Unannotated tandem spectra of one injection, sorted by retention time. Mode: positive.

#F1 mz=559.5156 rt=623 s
mz,intensity
90.9457,5
151.0168,4
195.0796,7
221.0225,4
223.0786,5
255.1041,5
256.1144,4
261.0937,5
314.1258,4
489.0247,4
501.3958,4
556.2618,5
556.4399,4
557.2862,11
557.3734,7
557.4255,4
557.4490,5
559.5167,100

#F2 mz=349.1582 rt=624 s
mz,intensity
103.9855,59
123.0141,87
132.9978,56
146.9867,69
211.0731,59
213.0889,63
213.9749,77
234.1014,52
245.0724,49
252.1107,68
263.1197,52
273.1267,54
281.0406,62
289.0380,59
292.1522,59
293.1191,73
313.0925,51
347.1708,100

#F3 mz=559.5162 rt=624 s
mz,intensity
80.9170,3
90.9448,2
122.0410,1
123.0183,3
154.0862,2
175.0130,3
196.9710,2
209.0953,2
217.0992,2
226.9326,2
237.0876,2
295.1361,2
309.1191,2
311.1360,2
336.9904,2
557.2800,11
557.4280,2
559.5172,100

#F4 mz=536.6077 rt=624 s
mz,intensity
123.0111,5
147.9960,5
167.0501,5
190.0457,5
198.0105,6
221.0995,7
226.9345,6
235.1522,5
255.0402,5
265.0912,7
282.2674,32
283.2702,5
299.2918,13
302.8940,6
438.3062,6
478.2299,6
532.8463,6
536.6121,100

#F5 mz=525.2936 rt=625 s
mz,intensity
95.9657,8
209.0614,8
222.0777,8
237.0936,11
255.0460,8
279.0785,8
281.1207,9
283.0999,12
298.3366,15
357.1373,8
454.9698,8
522.3503,9
522.5974,100
523.2075,9
523.2853,21
523.3559,11
523.5995,51
525.3008,20

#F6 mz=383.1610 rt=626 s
mz,intensity
80.9156,22
137.0312,32
191.0478,23
198.9746,23
207.0832,23
237.0910,32
251.1108,28
254.1174,29
255.1142,24
281.1358,22
303.1531,25
308.1475,28
315.1799,35
325.1523,38
325.2463,33
381.1810,99
381.2138,66
383.1653,100

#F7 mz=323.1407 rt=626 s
mz,intensity
119.0585,10
123.0877,10
137.0650,10
169.0345,10
177.0646,10
179.0469,22
186.9436,13
191.0487,11
195.0786,10
219.1086,10
237.0937,28
249.1258,13
265.0879,19
266.0914,18
267.1131,11
307.1176,12
321.1495,24
323.1365,100

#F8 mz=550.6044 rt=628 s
mz,intensity
163.0535,9
181.0615,8
205.0279,11
231.0579,8
281.1282,8
298.3338,100
299.3381,19
314.9133,9
325.1442,10
335.1672,9
427.2413,9
463.2337,10
514.3036,8
533.2957,8
547.3089,8
547.4162,10
548.4245,12
548.7952,8

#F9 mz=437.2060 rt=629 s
mz,intensity
137.0316,36
181.0602,50
189.0326,42
209.0307,55
212.9994,56
227.9304,37
233.0589,45
246.0373,52
277.1299,44
291.1423,33
309.0364,42
349.1549,41
369.1808,56
371.1723,34
375.2045,48
435.1917,87
435.2262,100
435.2946,80

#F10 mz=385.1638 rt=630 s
mz,intensity
80.9166,20
82.9142,25
123.0182,62
132.9632,20
137.0333,34
173.0387,18
179.0457,29
183.0446,22
197.0641,31
200.0715,19
253.1264,20
255.1062,43
309.1199,21
315.1826,19
339.1260,20
383.1572,61
383.1992,61
383.2709,100

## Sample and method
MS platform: maXis
Sample: run type: blank
Study: 20200205 FecalKit LCMS Evaluation
